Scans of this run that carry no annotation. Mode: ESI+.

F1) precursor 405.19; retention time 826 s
388.1639 | 80 / 387.0575 | 1000 / 386.1243 | 41 / 377.2365 | 42 / 373.1614 | 52 / 369.1926 | 200 / 361.2802 | 35 / 360.1662 | 58 / 359.0654 | 194 / 351.0741 | 57 / 345.2034 | 65 / 343.1466 | 79 / 341.2147 | 65 / 331.1061 | 30 / 323.2977 | 28 / 316.8643 | 42 / 315.2783 | 37 / 301.1972 | 27

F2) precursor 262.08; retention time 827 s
247.1645 | 17 / 244.9424 | 44 / 244.0704 | 361 / 243.1512 | 68 / 241.1408 | 27 / 235.1151 | 31 / 234.1189 | 1000 / 233.2455 | 49 / 220.0983 | 107 / 219.1566 | 44 / 218.1434 | 71 / 217.1276 | 68 / 216.0653 | 70 / 215.1540 | 25 / 206.0128 | 22 / 202.1255 | 42 / 201.1038 | 117 / 200.2042 | 32

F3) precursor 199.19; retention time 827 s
182.1395 | 105 / 181.0316 | 1000 / 171.0857 | 111 / 167.0181 | 66 / 163.1325 | 76 / 158.0244 | 95 / 157.1165 | 97 / 153.0172 | 81 / 149.1072 | 177 / 122.1000 | 111 / 121.0411 | 77 / 111.0149 | 54 / 106.9430 | 59 / 100.0074 | 82 / 98.0485 | 93 / 96.9899 | 67 / 84.0229 | 103 / 83.0601 | 137

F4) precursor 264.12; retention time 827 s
247.0141 | 1000 / 246.0826 | 749 / 236.0086 | 148 / 232.0580 | 44 / 227.9286 | 22 / 222.1780 | 84 / 221.1168 | 35 / 220.1507 | 68 / 219.1440 | 329 / 218.1544 | 136 / 206.0464 | 35 / 204.1534 | 42 / 200.1587 | 21 / 192.0788 | 30 / 190.1073 | 37 / 164.0201 | 26 / 163.0892 | 20 / 150.0860 | 35

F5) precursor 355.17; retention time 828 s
338.0999 | 268 / 336.9781 | 1000 / 336.2995 | 83 / 327.0478 | 59 / 323.1106 | 50 / 320.0604 | 71 / 319.1209 | 120 / 313.1487 | 83 / 311.2589 | 46 / 309.9968 | 103 / 309.1459 | 179 / 308.3242 | 46 / 295.1839 | 53 / 292.2088 | 33 / 291.1983 | 86 / 284.2347 | 43 / 283.2912 | 72 / 165.1413 | 28

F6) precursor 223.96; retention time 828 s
206.9668 | 100 / 205.9594 | 862 / 205.0536 | 1000 / 195.9544 | 115 / 195.1211 | 138 / 183.0181 | 143 / 182.0591 | 75 / 180.9631 | 139 / 179.1389 | 87 / 178.0687 | 138 / 177.0136 | 262 / 167.0459 | 125 / 164.9420 | 173 / 164.1111 | 65 / 162.9794 | 215 / 149.9694 | 81 / 139.0586 | 334 / 125.0557 | 69

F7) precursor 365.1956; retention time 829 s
348.1569 | 119 / 347.1082 | 1000 / 346.1440 | 130 / 338.0471 | 21 / 337.1992 | 37 / 333.1029 | 23 / 329.0284 | 164 / 321.1380 | 52 / 320.0806 | 72 / 318.9953 | 92 / 311.1239 | 53 / 305.2309 | 37 / 304.2008 | 32 / 303.1115 | 41 / 301.0867 | 50 / 293.1865 | 20 / 283.0381 | 37 / 277.2000 | 27

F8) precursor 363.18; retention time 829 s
346.0007 | 58 / 345.0617 | 1000 / 344.1659 | 83 / 335.0400 | 22 / 331.0850 | 33 / 327.0939 | 197 / 319.0719 | 60 / 318.0680 | 41 / 317.1282 | 132 / 309.1561 | 27 / 303.2770 | 42 / 301.1679 | 38 / 300.0594 | 21 / 299.1693 | 34 / 285.1650 | 28 / 279.0281 | 30 / 257.1628 | 30 / 235.1656 | 54

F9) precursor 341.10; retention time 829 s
324.0402 | 50 / 323.1017 | 873 / 322.1538 | 65 / 309.1276 | 53 / 305.1255 | 120 / 297.1328 | 166 / 296.1165 | 76 / 295.0879 | 246 / 281.1273 | 182 / 279.1815 | 55 / 277.1441 | 130 / 260.9646 | 1000 / 259.0349 | 47 / 253.0259 | 133 / 249.0246 | 81 / 243.0693 | 360 / 239.0741 | 89 / 216.9203 | 107

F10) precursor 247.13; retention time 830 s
229.9943 | 14 / 229.0471 | 532 / 218.9938 | 51 / 218.1732 | 13 / 211.0430 | 25 / 205.0512 | 55 / 204.1239 | 16 / 203.1895 | 38 / 201.1035 | 70 / 190.9837 | 65 / 189.1017 | 1000 / 187.1046 | 39 / 183.1498 | 22 / 176.9793 | 61 / 159.0848 | 18 / 148.9594 | 10 / 147.1103 | 14 / 132.9983 | 15

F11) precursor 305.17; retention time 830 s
288.0553 | 84 / 287.0435 | 1000 / 286.1677 | 50 / 277.1994 | 49 / 269.1566 | 186 / 263.0400 | 42 / 262.0437 | 56 / 261.0453 | 55 / 259.0728 | 164 / 249.1205 | 42 / 247.1004 | 35 / 245.0675 | 112 / 243.0591 | 34 / 241.0735 | 61 / 227.0934 | 54 / 217.2228 | 26 / 213.1651 | 35 / 203.1982 | 25

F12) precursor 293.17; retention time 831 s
275.9824 | 69 / 275.0781 | 1000 / 265.0954 | 70 / 263.2231 | 25 / 257.0509 | 136 / 251.1116 | 59 / 249.1739 | 88 / 248.1684 | 35 / 247.0812 | 210 / 237.0853 | 30 / 233.2226 | 55 / 231.0994 | 32 / 229.2308 | 41 / 219.0112 | 29 / 215.1701 | 53 / 205.1631 | 35 / 191.0589 | 27 / 166.0060 | 27

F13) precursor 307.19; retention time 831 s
290.0258 | 90 / 289.0475 | 1000 / 288.1489 | 41 / 279.1580 | 49 / 271.0837 | 163 / 263.0898 | 35 / 262.1182 | 57 / 261.0938 | 141 / 249.1343 | 26 / 248.1609 | 24 / 247.1182 | 82 / 245.0112 | 51 / 243.1002 | 76 / 233.0415 | 31 / 229.1085 | 31 / 220.1312 | 26 / 219.1781 | 63 / 205.1406 | 28

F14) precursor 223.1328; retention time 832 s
208.1245 | 25 / 206.1324 | 33 / 205.0706 | 545 / 204.0865 | 27 / 195.0348 | 59 / 191.0325 | 23 / 187.1828 | 46 / 181.0491 | 78 / 178.9857 | 61 / 176.9377 | 192 / 167.0048 | 95 / 164.9898 | 41 / 164.1340 | 27 / 162.9574 | 139 / 161.1406 | 23 / 149.0901 | 41 / 139.0120 | 1000 / 124.8926 | 142

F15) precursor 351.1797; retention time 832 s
334.0011 | 117 / 333.0678 | 1000 / 332.1241 | 44 / 323.1974 | 38 / 319.0086 | 32 / 315.1937 | 171 / 308.9819 | 22 / 308.0611 | 21 / 307.0035 | 21 / 306.2118 | 55 / 305.2136 | 125 / 304.3155 | 43 / 296.9982 | 30 / 292.8051 | 36 / 291.0995 | 61 / 286.9756 | 62 / 271.3314 | 20 / 245.0535 | 27

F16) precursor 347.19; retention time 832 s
329.9634 | 68 / 329.0254 | 1000 / 328.1933 | 100 / 319.1625 | 52 / 316.8993 | 22 / 315.1337 | 51 / 311.0359 | 136 / 305.1586 | 32 / 303.1841 | 38 / 302.0764 | 64 / 301.1528 | 202 / 291.2244 | 22 / 287.1943 | 55 / 286.1122 | 36 / 285.2821 | 40 / 283.1611 | 77 / 269.1179 | 35 / 267.2290 | 29

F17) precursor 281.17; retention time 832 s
264.0084 | 73 / 262.9955 | 1000 / 254.0588 | 21 / 253.0834 | 65 / 249.2025 | 35 / 244.9508 | 150 / 237.1299 | 53 / 236.0657 | 47 / 235.1428 | 145 / 225.1280 | 39 / 223.0292 | 97 / 221.0853 | 68 / 219.0741 | 19 / 217.1362 | 55 / 210.2178 | 22 / 203.0857 | 38 / 178.9642 | 31 / 156.0811 | 42

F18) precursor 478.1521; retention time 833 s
461.1882 | 94 / 460.0665 | 1000 / 459.1113 | 206 / 443.2084 | 26 / 442.1062 | 576 / 441.2010 | 48 / 434.2492 | 14 / 433.1169 | 43 / 432.2382 | 39 / 431.2227 | 24 / 416.1349 | 12 / 415.1726 | 41 / 413.2968 | 12 / 407.2639 | 13 / 398.3017 | 14 / 371.1805 | 17 / 339.1352 | 14 / 225.9752 | 18

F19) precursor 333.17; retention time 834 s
316.1542 | 17 / 315.0829 | 1000 / 305.0165 | 64 / 301.0119 | 22 / 297.1872 | 151 / 291.2229 | 45 / 290.2700 | 21 / 289.1098 | 62 / 288.1107 | 27 / 287.0818 | 182 / 279.1252 | 19 / 273.0956 | 81 / 271.1401 | 45 / 269.0880 | 34 / 259.0509 | 40 / 255.1692 | 56 / 217.0671 | 19 / 201.0336 | 23

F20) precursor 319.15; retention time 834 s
302.0901 | 29 / 301.0711 | 1000 / 291.0919 | 26 / 287.0992 | 50 / 283.1760 | 210 / 275.0880 | 45 / 273.0094 | 173 / 265.1404 | 23 / 263.2656 | 20 / 259.0871 | 78 / 257.1206 | 68 / 255.1633 | 44 / 249.2395 | 24 / 245.0398 | 32 / 231.1228 | 27 / 226.9550 | 19 / 217.0360 | 23 / 199.2544 | 22

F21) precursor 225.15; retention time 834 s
207.9811 | 78 / 207.0055 | 1000 / 197.1139 | 97 / 192.9958 | 62 / 189.1244 | 43 / 183.0006 | 76 / 181.0308 | 53 / 179.0915 | 169 / 169.1124 | 74 / 167.1171 | 51 / 165.9935 | 31 / 165.0507 | 140 / 163.0599 | 42 / 160.9739 | 49 / 150.9741 | 54 / 148.9175 | 40 / 147.1037 | 34 / 125.0717 | 34

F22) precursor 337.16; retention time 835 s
320.0902 | 116 / 319.0521 | 1000 / 309.2094 | 63 / 304.9945 | 62 / 301.0654 | 215 / 293.0630 | 48 / 292.2330 | 47 / 291.0514 | 154 / 283.2291 | 21 / 277.1592 | 73 / 275.1335 | 33 / 272.9979 | 51 / 261.1331 | 32 / 259.1129 | 27 / 245.1882 | 31 / 217.0584 | 24 / 210.1021 | 21 / 203.0805 | 20

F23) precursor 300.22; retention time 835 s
285.9165 | 39 / 283.0586 | 418 / 282.0152 | 626 / 272.1039 | 81 / 268.2336 | 23 / 265.2120 | 60 / 264.0720 | 59 / 258.1431 | 31 / 256.9703 | 31 / 255.9781 | 54 / 255.0324 | 80 / 254.0922 | 95 / 241.1333 | 44 / 240.1092 | 1000 / 238.0728 | 20 / 226.1223 | 465 / 204.1438 | 26 / 142.1018 | 27

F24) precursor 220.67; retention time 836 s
204.0804 | 112 / 203.0663 | 1000 / 201.9716 | 522 / 193.0747 | 162 / 192.0900 | 110 / 184.9970 | 42 / 179.1129 | 181 / 178.0362 | 36 / 176.9223 | 104 / 176.0363 | 70 / 175.0176 | 147 / 173.9985 | 80 / 165.1331 | 41 / 163.0601 | 46 / 162.1451 | 112 / 160.9937 | 199 / 160.1168 | 37 / 147.0506 | 38

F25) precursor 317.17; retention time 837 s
300.0262 | 30 / 299.0510 | 1000 / 289.2419 | 55 / 285.0358 | 23 / 281.1220 | 119 / 276.0641 | 22 / 275.2166 | 36 / 273.2242 | 68 / 271.1126 | 110 / 259.1825 | 24 / 257.0326 | 58 / 255.1029 | 24 / 253.1201 | 46 / 245.0942 | 22 / 243.0925 | 47 / 239.2792 | 28 / 237.1235 | 23 / 191.1586 | 21

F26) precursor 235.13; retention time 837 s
218.1470 | 80 / 217.0335 | 1000 / 207.0679 | 170 / 203.0283 | 32 / 199.1057 | 99 / 193.1194 | 100 / 191.1898 | 40 / 189.0302 | 254 / 179.0698 | 401 / 177.9885 | 87 / 177.0158 | 39 / 174.9228 | 184 / 164.0172 | 44 / 161.0257 | 41 / 159.0779 | 35 / 156.9124 | 34 / 151.0098 | 53 / 145.0443 | 39

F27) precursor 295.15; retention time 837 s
295.1519 | 72 / 277.9552 | 43 / 277.0475 | 1000 / 276.1714 | 47 / 267.0056 | 78 / 263.1477 | 42 / 259.0291 | 136 / 253.1474 | 65 / 251.0555 | 52 / 250.0388 | 31 / 249.1400 | 114 / 236.9897 | 43 / 235.0961 | 49 / 233.0333 | 40 / 230.9849 | 50 / 223.0822 | 23 / 220.9887 | 26 / 217.0153 | 44

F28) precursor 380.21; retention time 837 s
363.1339 | 539 / 362.1174 | 1000 / 352.3301 | 39 / 350.2195 | 30 / 345.2469 | 92 / 344.6671 | 63 / 344.0520 | 123 / 336.9635 | 70 / 336.0675 | 96 / 335.0694 | 155 / 334.1582 | 98 / 320.1956 | 82 / 318.3909 | 37 / 317.2902 | 42 / 316.7522 | 53 / 308.1949 | 41 / 296.2051 | 30 / 233.0482 | 55

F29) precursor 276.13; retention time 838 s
261.2032 | 29 / 259.0616 | 138 / 258.1075 | 1000 / 249.0462 | 94 / 248.1951 | 105 / 244.2610 | 46 / 240.2431 | 45 / 234.9090 | 37 / 234.1746 | 51 / 231.8596 | 48 / 230.9539 | 52 / 230.1408 | 141 / 220.1336 | 43 / 217.1990 | 51 / 216.0027 | 83 / 206.0706 | 43 / 205.1430 | 24 / 204.0986 | 32

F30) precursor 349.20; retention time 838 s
332.1143 | 134 / 331.1148 | 1000 / 330.1327 | 68 / 321.1131 | 55 / 320.3039 | 30 / 313.1501 | 206 / 307.2515 | 34 / 305.2044 | 66 / 304.2892 | 32 / 303.1216 | 180 / 295.3254 | 38 / 289.0735 | 71 / 287.1347 | 48 / 285.2847 | 69 / 274.9721 | 41 / 271.0267 | 40 / 257.1323 | 39 / 222.0975 | 32

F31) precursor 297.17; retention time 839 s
288.0097 | 32 / 280.0812 | 111 / 279.1009 | 1000 / 269.0609 | 98 / 261.1444 | 161 / 255.1914 | 87 / 253.0156 | 78 / 252.0769 | 50 / 250.9681 | 185 / 243.1101 | 25 / 238.9917 | 31 / 238.0709 | 31 / 237.0667 | 109 / 223.1447 | 34 / 219.1180 | 24 / 217.1192 | 25 / 209.0866 | 44 / 195.2018 | 23

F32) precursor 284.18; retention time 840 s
267.0037 | 113 / 266.0828 | 423 / 265.2500 | 23 / 256.1816 | 59 / 252.2145 | 31 / 249.1429 | 28 / 248.1798 | 22 / 243.2007 | 21 / 242.0676 | 44 / 239.8575 | 16 / 239.0545 | 1000 / 237.9497 | 27 / 227.0345 | 12 / 225.8765 | 21 / 225.1090 | 13 / 224.1147 | 20 / 210.2224 | 54 / 135.1307 | 13

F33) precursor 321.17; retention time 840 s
304.0115 | 51 / 303.0650 | 1000 / 293.1411 | 43 / 291.0488 | 33 / 285.9856 | 31 / 285.0974 | 178 / 279.1786 | 60 / 277.2077 | 73 / 276.0957 | 61 / 275.1807 | 184 / 267.0498 | 30 / 263.2212 | 33 / 261.1128 | 75 / 259.2265 | 27 / 257.1379 | 90 / 249.1659 | 31 / 243.0177 | 40 / 223.0870 | 26

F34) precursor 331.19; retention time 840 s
314.1194 | 33 / 313.0234 | 1000 / 303.1746 | 70 / 299.1180 | 34 / 295.1028 | 132 / 289.1068 | 38 / 287.1586 | 68 / 286.0710 | 73 / 285.0845 | 163 / 275.2850 | 21 / 273.1472 | 21 / 271.0327 | 60 / 269.2620 | 32 / 267.1056 | 68 / 257.1746 | 40 / 253.0679 | 24 / 231.1382 | 24 / 214.0823 | 41

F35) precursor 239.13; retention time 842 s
221.9539 | 18 / 221.0068 | 1000 / 211.0740 | 77 / 203.0571 | 57 / 197.0474 | 168 / 195.1093 | 16 / 193.0171 | 100 / 180.9744 | 43 / 179.0494 | 105 / 163.0987 | 32 / 160.9780 | 29 / 155.0963 | 16 / 153.0305 | 70 / 138.9599 | 33 / 137.0442 | 115 / 133.0232 | 16 / 124.9764 | 24 / 109.0168 | 14

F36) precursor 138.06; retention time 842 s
126.0545 | 24 / 120.9446 | 132 / 119.9264 | 420 / 111.0119 | 64 / 109.8772 | 519 / 96.9234 | 556 / 95.8963 | 1000 / 81.9740 | 88 / 79.8852 | 18

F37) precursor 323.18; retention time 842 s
306.1150 | 24 / 305.1240 | 1000 / 295.1836 | 45 / 291.2022 | 31 / 287.1506 | 104 / 278.9513 | 52 / 278.0343 | 41 / 277.0909 | 80 / 269.1052 | 31 / 263.0894 | 110 / 261.1015 | 25 / 259.0833 | 45 / 249.1066 | 58 / 245.1297 | 34 / 237.0926 | 19 / 223.0940 | 24 / 204.9755 | 23 / 177.0300 | 17

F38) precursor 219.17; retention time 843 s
203.0500 | 1000 / 202.1287 | 35 / 201.0091 | 295 / 190.9582 | 58 / 186.9877 | 20 / 183.1599 | 24 / 177.0375 | 93 / 176.1805 | 19 / 174.9906 | 71 / 173.0397 | 62 / 163.0571 | 27 / 161.0906 | 41 / 159.1373 | 37 / 157.0972 | 20 / 154.9265 | 22 / 135.0379 | 26 / 133.0855 | 18 / 131.0651 | 16

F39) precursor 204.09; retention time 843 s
204.0886 | 670 / 189.0316 | 27 / 187.0177 | 63 / 185.9965 | 1000 / 176.0889 | 323 / 172.1289 | 22 / 167.9219 | 273 / 163.1391 | 19 / 162.1064 | 92 / 160.1281 | 29 / 158.0096 | 46 / 156.0596 | 18 / 147.9180 | 43 / 146.9398 | 37 / 144.0773 | 71 / 137.9315 | 139 / 125.9547 | 493 / 83.9352 | 14

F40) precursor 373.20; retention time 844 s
356.1622 | 115 / 355.0601 | 1000 / 354.1550 | 133 / 341.0819 | 41 / 337.1861 | 177 / 336.3497 | 35 / 331.2113 | 52 / 329.1898 | 90 / 328.0096 | 41 / 327.0362 | 132 / 319.1140 | 30 / 317.1570 | 27 / 315.2505 | 35 / 313.2097 | 38 / 309.0750 | 63 / 294.9682 | 28 / 291.3144 | 31 / 265.1786 | 33

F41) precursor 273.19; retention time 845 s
256.1319 | 18 / 255.0214 | 333 / 245.1601 | 63 / 240.9916 | 13 / 237.2075 | 29 / 231.1618 | 39 / 229.1806 | 18 / 227.1110 | 80 / 215.0804 | 20 / 213.1304 | 1000 / 212.0428 | 224 / 207.1340 | 17 / 199.0889 | 20 / 180.0677 | 37 / 162.1010 | 33 / 146.8832 | 32 / 145.8896 | 56 / 138.0862 | 34

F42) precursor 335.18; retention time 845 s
317.9417 | 54 / 317.1150 | 1000 / 306.9800 | 121 / 303.1081 | 33 / 299.1298 | 146 / 293.1640 | 26 / 291.1505 | 32 / 290.1588 | 59 / 289.1122 | 211 / 281.2827 | 19 / 275.1035 | 55 / 273.2124 | 55 / 271.1945 | 88 / 260.9820 | 24 / 257.2225 | 28 / 245.0498 | 23 / 211.2304 | 19 / 209.1658 | 17

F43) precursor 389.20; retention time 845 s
372.0150 | 69 / 371.1671 | 1000 / 361.0634 | 65 / 357.1268 | 27 / 353.0951 | 204 / 347.1429 | 33 / 345.0932 | 94 / 344.1906 | 38 / 343.0598 | 144 / 329.0808 | 50 / 327.2623 | 65 / 325.1168 | 75 / 319.1351 | 33 / 299.0821 | 28 / 287.2016 | 27 / 262.1620 | 30 / 261.1352 | 37 / 219.0741 | 34

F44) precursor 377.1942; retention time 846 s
360.1902 | 117 / 359.0642 | 1000 / 358.2199 | 116 / 349.2027 | 47 / 341.2090 | 168 / 335.0785 | 56 / 333.1448 | 70 / 332.1487 | 89 / 331.1390 | 163 / 323.0866 | 44 / 317.1557 | 106 / 315.0362 | 35 / 313.1744 | 50 / 303.1093 | 39 / 299.1144 | 29 / 275.0192 | 23 / 271.0801 | 22 / 249.1770 | 25

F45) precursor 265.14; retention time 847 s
265.1420 | 39 / 250.1267 | 21 / 248.1320 | 35 / 247.1070 | 1000 / 237.0799 | 65 / 235.2523 | 22 / 229.1759 | 92 / 223.0282 | 104 / 221.0646 | 37 / 219.0327 | 170 / 209.0397 | 34 / 207.0685 | 44 / 205.0009 | 105 / 201.1244 | 54 / 187.0060 | 34 / 177.0114 | 28 / 174.8851 | 20 / 160.8905 | 21

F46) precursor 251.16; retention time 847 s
234.0764 | 61 / 233.0733 | 1000 / 223.1308 | 49 / 215.2231 | 92 / 209.0553 | 112 / 207.1086 | 67 / 205.0960 | 165 / 195.1833 | 36 / 193.0524 | 95 / 191.1067 | 69 / 189.0742 | 49 / 187.1577 | 83 / 177.0535 | 31 / 173.0830 | 38 / 167.0111 | 48 / 165.1100 | 51 / 153.1816 | 35 / 136.9602 | 33

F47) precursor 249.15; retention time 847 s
234.2674 | 47 / 232.0694 | 47 / 230.9863 | 1000 / 228.0922 | 38 / 221.0982 | 97 / 213.1739 | 71 / 207.0726 | 102 / 204.9923 | 57 / 204.1939 | 52 / 202.9887 | 184 / 193.0810 | 71 / 190.8978 | 39 / 188.9470 | 94 / 187.0125 | 63 / 175.0180 | 70 / 165.0651 | 77 / 161.0664 | 50 / 146.9786 | 42

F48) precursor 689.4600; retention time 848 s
679.5063 | 90 / 672.1919 | 329 / 671.2006 | 1000 / 670.5855 | 56 / 661.3228 | 52 / 653.8562 | 43 / 653.1067 | 421 / 646.5026 | 48 / 645.0192 | 184 / 643.4832 | 39 / 626.8782 | 107 / 625.0934 | 42 / 607.1882 | 68 / 567.0173 | 35 / 563.0988 | 59 / 534.1429 | 38 / 499.3577 | 49 / 477.9058 | 41

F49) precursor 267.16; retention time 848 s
250.0300 | 52 / 249.0768 | 1000 / 239.0181 | 122 / 237.2350 | 32 / 234.9815 | 29 / 231.0196 | 117 / 225.0746 | 67 / 223.0400 | 241 / 221.1573 | 152 / 217.2025 | 27 / 211.1416 | 39 / 209.1048 | 79 / 207.1761 | 93 / 205.0706 | 39 / 193.1555 | 44 / 189.0071 | 29 / 183.1489 | 29 / 123.1123 | 19

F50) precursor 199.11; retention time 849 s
180.9221 | 428 / 171.0877 | 96 / 158.0160 | 57 / 157.0947 | 102 / 149.0617 | 1000 / 147.0090 | 196 / 143.0352 | 59 / 123.1017 | 57 / 121.0415 | 143 / 114.0184 | 51 / 110.9177 | 52 / 106.9324 | 142 / 99.9023 | 56 / 97.0364 | 105 / 94.9668 | 78 / 92.9550 | 134 / 83.0049 | 147 / 81.0351 | 90

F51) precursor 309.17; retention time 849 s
292.0344 | 110 / 291.0178 | 1000 / 290.1236 | 48 / 281.1870 | 37 / 277.0555 | 85 / 273.1347 | 143 / 267.2289 | 27 / 265.1839 | 57 / 264.2536 | 31 / 263.0686 | 171 / 255.2648 | 35 / 251.0983 | 26 / 249.0449 | 93 / 247.1189 | 36 / 245.0845 | 72 / 235.0975 | 48 / 195.0463 | 22 / 183.1200 | 21

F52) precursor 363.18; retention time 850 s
346.1549 | 121 / 345.0315 | 1000 / 344.1916 | 86 / 336.1033 | 27 / 335.0465 | 27 / 333.0113 | 27 / 331.1367 | 28 / 327.0257 | 203 / 319.1746 | 63 / 318.1670 | 83 / 317.1514 | 124 / 309.2420 | 29 / 307.1383 | 25 / 303.1509 | 44 / 299.0700 | 77 / 283.1808 | 33 / 273.1091 | 26 / 265.0134 | 26

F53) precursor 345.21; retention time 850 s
328.0642 | 66 / 327.0588 | 697 / 326.2909 | 24 / 317.1624 | 38 / 313.1476 | 49 / 309.0678 | 123 / 301.1255 | 80 / 300.1809 | 26 / 299.1356 | 287 / 298.2039 | 217 / 285.1971 | 781 / 284.1529 | 1000 / 281.1812 | 49 / 267.0998 | 34 / 217.9820 | 42 / 148.8712 | 36 / 147.9970 | 142 / 130.0241 | 53

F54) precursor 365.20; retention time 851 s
348.1383 | 83 / 347.1320 | 1000 / 346.2430 | 320 / 337.1768 | 42 / 333.0763 | 48 / 329.0678 | 192 / 320.9965 | 44 / 320.1938 | 74 / 319.0987 | 179 / 311.2426 | 41 / 309.1259 | 32 / 305.2309 | 53 / 303.0749 | 39 / 301.1473 | 42 / 287.1193 | 93 / 286.2369 | 90 / 282.9724 | 34 / 220.1232 | 26

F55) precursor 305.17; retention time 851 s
288.1368 | 45 / 287.0257 | 1000 / 286.2355 | 64 / 277.0871 | 73 / 269.1095 | 162 / 263.1178 | 36 / 261.0471 | 57 / 260.0365 | 30 / 259.1315 | 122 / 257.0623 | 22 / 251.1359 | 20 / 248.9405 | 38 / 247.0608 | 111 / 245.0390 | 66 / 241.1440 | 73 / 235.0455 | 24 / 231.0598 | 30 / 189.0347 | 21

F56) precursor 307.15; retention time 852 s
290.0757 | 70 / 289.0010 | 1000 / 288.1258 | 117 / 279.0506 | 37 / 271.0704 | 144 / 263.0859 | 38 / 262.0732 | 49 / 261.0817 | 140 / 251.1182 | 39 / 247.1566 | 100 / 245.0734 | 79 / 243.1069 | 61 / 229.1336 | 42 / 219.2486 | 49 / 207.2584 | 53 / 201.2240 | 29 / 195.0248 | 32 / 184.9582 | 31

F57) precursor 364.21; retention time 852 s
347.2510 | 249 / 346.1388 | 1000 / 345.1988 | 149 / 337.1856 | 24 / 336.3093 | 39 / 329.1346 | 65 / 328.0637 | 113 / 322.1149 | 34 / 321.1295 | 26 / 320.0936 | 31 / 318.9416 | 103 / 318.1124 | 90 / 301.1079 | 44 / 300.1339 | 26 / 286.2019 | 321 / 246.1550 | 24 / 236.2222 | 22 / 220.1539 | 30

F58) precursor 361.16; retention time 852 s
344.2210 | 70 / 343.0475 | 1000 / 342.1936 | 133 / 329.1733 | 29 / 325.0583 | 181 / 324.1664 | 25 / 319.0586 | 23 / 317.0602 | 71 / 316.0557 | 49 / 315.0753 | 182 / 314.0609 | 37 / 307.1492 | 29 / 301.1154 | 52 / 299.0863 | 33 / 297.1447 | 54 / 259.2874 | 30 / 257.0667 | 33 / 193.1569 | 23

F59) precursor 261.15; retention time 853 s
251.8995 | 33 / 243.9539 | 44 / 243.0384 | 1000 / 233.1024 | 134 / 229.1575 | 41 / 225.0536 | 53 / 219.0440 | 273 / 217.1188 | 66 / 216.2388 | 55 / 215.1443 | 274 / 205.2480 | 45 / 203.2153 | 61 / 201.0294 | 123 / 187.0167 | 37 / 183.1674 | 38 / 175.1062 | 34 / 173.1325 | 56 / 121.1154 | 37

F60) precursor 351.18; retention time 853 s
341.9379 | 28 / 334.0796 | 109 / 333.0627 | 1000 / 332.1261 | 45 / 323.2082 | 43 / 319.2649 | 49 / 315.1453 | 202 / 309.1885 | 28 / 307.1052 | 31 / 306.1318 | 35 / 305.1457 | 135 / 297.0380 | 36 / 291.2018 | 52 / 289.1748 | 35 / 287.1626 | 67 / 279.2122 | 33 / 277.2082 | 31 / 269.1639 | 27

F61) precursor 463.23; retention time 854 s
446.1904 | 122 / 445.0966 | 1000 / 444.2285 | 178 / 435.1281 | 29 / 428.2775 | 38 / 427.1040 | 199 / 426.2205 | 40 / 420.1784 | 51 / 419.2500 | 62 / 418.1293 | 56 / 417.0902 | 99 / 416.2385 | 32 / 401.3322 | 54 / 400.1792 | 42 / 399.1256 | 64 / 339.2767 | 26 / 335.0347 | 42 / 235.2124 | 45

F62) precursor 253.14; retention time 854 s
253.1373 | 123 / 236.1487 | 46 / 235.0328 | 1000 / 234.2457 | 46 / 225.0715 | 84 / 221.0751 | 28 / 217.0475 | 82 / 211.0687 | 55 / 209.0852 | 29 / 207.9374 | 22 / 207.0237 | 134 / 197.0299 | 90 / 194.8802 | 22 / 193.0167 | 65 / 192.2254 | 38 / 189.0594 | 26 / 183.1322 | 21 / 179.0889 | 28

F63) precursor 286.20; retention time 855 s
271.0321 | 18 / 268.9619 | 95 / 268.0504 | 216 / 258.1717 | 38 / 250.9829 | 16 / 250.1066 | 19 / 242.2334 | 26 / 241.1609 | 39 / 240.1317 | 131 / 228.1473 | 14 / 226.9462 | 17 / 226.1671 | 1000 / 212.0914 | 18 / 179.1098 | 35 / 160.9766 | 54 / 160.0028 | 80 / 137.0448 | 38 / 89.9537 | 27

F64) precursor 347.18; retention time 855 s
329.9337 | 45 / 329.1494 | 1000 / 319.1068 | 53 / 315.1424 | 25 / 311.0642 | 110 / 305.0284 | 43 / 303.1232 | 49 / 302.1030 | 47 / 301.1156 | 193 / 293.1480 | 24 / 288.9499 | 44 / 287.1123 | 33 / 285.0926 | 27 / 283.2488 | 53 / 249.2625 | 35 / 212.9691 | 24 / 205.1056 | 26 / 203.0707 | 26

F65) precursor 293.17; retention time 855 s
276.0702 | 355 / 275.0517 | 1000 / 274.3321 | 33 / 265.2145 | 68 / 261.1365 | 69 / 257.1914 | 94 / 251.1588 | 38 / 249.2204 | 51 / 248.0513 | 65 / 247.1159 | 111 / 235.1260 | 39 / 233.1167 | 66 / 231.2230 | 28 / 229.1389 | 69 / 219.2243 | 31 / 215.1048 | 28 / 205.1135 | 49 / 187.1891 | 37

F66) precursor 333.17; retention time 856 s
315.9535 | 48 / 315.1082 | 1000 / 314.3810 | 21 / 297.1215 | 264 / 289.2306 | 93 / 288.2022 | 17 / 287.0818 | 198 / 273.2432 | 75 / 271.1474 | 43 / 269.1257 | 73 / 261.1917 | 29 / 259.1286 | 42 / 257.2119 | 18 / 255.2399 | 21 / 237.2169 | 21 / 225.0941 | 30 / 213.1998 | 17 / 189.2284 | 24

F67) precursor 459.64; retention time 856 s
443.0614 | 44 / 442.0595 | 394 / 441.0544 | 1000 / 430.8890 | 46 / 423.9393 | 65 / 423.0482 | 157 / 416.1234 | 73 / 415.1031 | 99 / 414.2068 | 46 / 413.1873 | 96 / 400.1571 | 26 / 399.3854 | 27 / 398.0043 | 27 / 397.1918 | 78 / 395.3198 | 47 / 378.1278 | 27 / 367.2333 | 34 / 343.2448 | 34

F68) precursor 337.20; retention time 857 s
337.2021 | 67 / 320.0992 | 85 / 319.0493 | 1000 / 309.0345 | 47 / 305.0278 | 28 / 301.1437 | 161 / 293.1130 | 36 / 292.0202 | 30 / 291.1155 | 203 / 278.9391 | 31 / 277.1720 | 69 / 275.1621 | 29 / 273.1130 | 61 / 263.1662 | 53 / 259.1584 | 36 / 232.9261 | 22 / 227.1357 | 24 / 209.1122 | 86

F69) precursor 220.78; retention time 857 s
204.0753 | 91 / 203.0182 | 991 / 201.9973 | 1000 / 193.1419 | 79 / 192.1151 | 87 / 189.1139 | 47 / 179.0079 | 159 / 178.0303 | 71 / 176.9924 | 98 / 176.0705 | 98 / 175.1472 | 157 / 173.9897 | 49 / 164.8382 | 42 / 164.1072 | 36 / 162.0305 | 30 / 161.1218 | 88 / 159.1208 | 31 / 147.0123 | 57

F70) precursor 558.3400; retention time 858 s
541.1584 | 1000 / 540.0464 | 803 / 539.3092 | 42 / 535.6556 | 65 / 530.9850 | 60 / 530.2095 | 52 / 523.1121 | 941 / 521.3655 | 48 / 515.2299 | 69 / 514.4410 | 108 / 513.4271 | 70 / 495.0333 | 49 / 476.8785 | 68 / 441.1027 | 53 / 435.1298 | 43 / 431.2850 | 43 / 347.0758 | 55 / 215.1000 | 158

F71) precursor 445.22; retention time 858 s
428.0534 | 207 / 427.0714 | 1000 / 426.1126 | 84 / 417.2772 | 34 / 410.4269 | 36 / 409.1916 | 199 / 408.4533 | 38 / 401.2221 | 85 / 400.2330 | 35 / 399.2385 | 129 / 391.1299 | 57 / 385.1264 | 87 / 383.2185 | 76 / 381.0748 | 55 / 347.2340 | 39 / 345.2317 | 83 / 317.2097 | 41 / 288.9811 | 39

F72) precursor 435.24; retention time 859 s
426.0197 | 26 / 418.0376 | 168 / 417.1346 | 1000 / 416.3110 | 44 / 415.8037 | 44 / 406.9614 | 35 / 399.1200 | 209 / 392.1577 | 28 / 391.0883 | 31 / 390.3421 | 32 / 389.2059 | 116 / 381.2879 | 43 / 375.1297 | 30 / 373.0613 | 35 / 371.2608 | 41 / 361.0159 | 29 / 357.1244 | 32 / 307.1060 | 33

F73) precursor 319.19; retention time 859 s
302.0784 | 54 / 301.1085 | 1000 / 291.1870 | 107 / 289.1978 | 20 / 286.9920 | 25 / 283.1859 | 156 / 276.9865 | 39 / 274.9968 | 103 / 273.0244 | 117 / 261.0341 | 23 / 259.1643 | 81 / 255.2352 | 56 / 245.1483 | 22 / 231.1273 | 27 / 229.1982 | 21 / 214.9703 | 24 / 189.1358 | 21 / 175.1571 | 22

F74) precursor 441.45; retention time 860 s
424.8998 | 47 / 424.0246 | 506 / 423.1346 | 1000 / 412.9291 | 39 / 406.1246 | 95 / 405.2513 | 257 / 399.0443 | 49 / 398.1617 | 48 / 397.2833 | 58 / 396.7814 | 35 / 396.0934 | 54 / 395.1458 | 115 / 380.2379 | 51 / 379.1263 | 57 / 377.4496 | 37 / 367.1233 | 35 / 314.2177 | 55 / 313.2208 | 39

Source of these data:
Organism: Ircinia campana
Acquired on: 7T LTQ FT Ultra, Thermo Fisher Scientific
Sample: setting: near-shore hard bottom reef; method: reverse phase LC, positive ESI, FT-ICR; material: seawater dissolved organic matter extract; treatment: inhalant reef water
Project: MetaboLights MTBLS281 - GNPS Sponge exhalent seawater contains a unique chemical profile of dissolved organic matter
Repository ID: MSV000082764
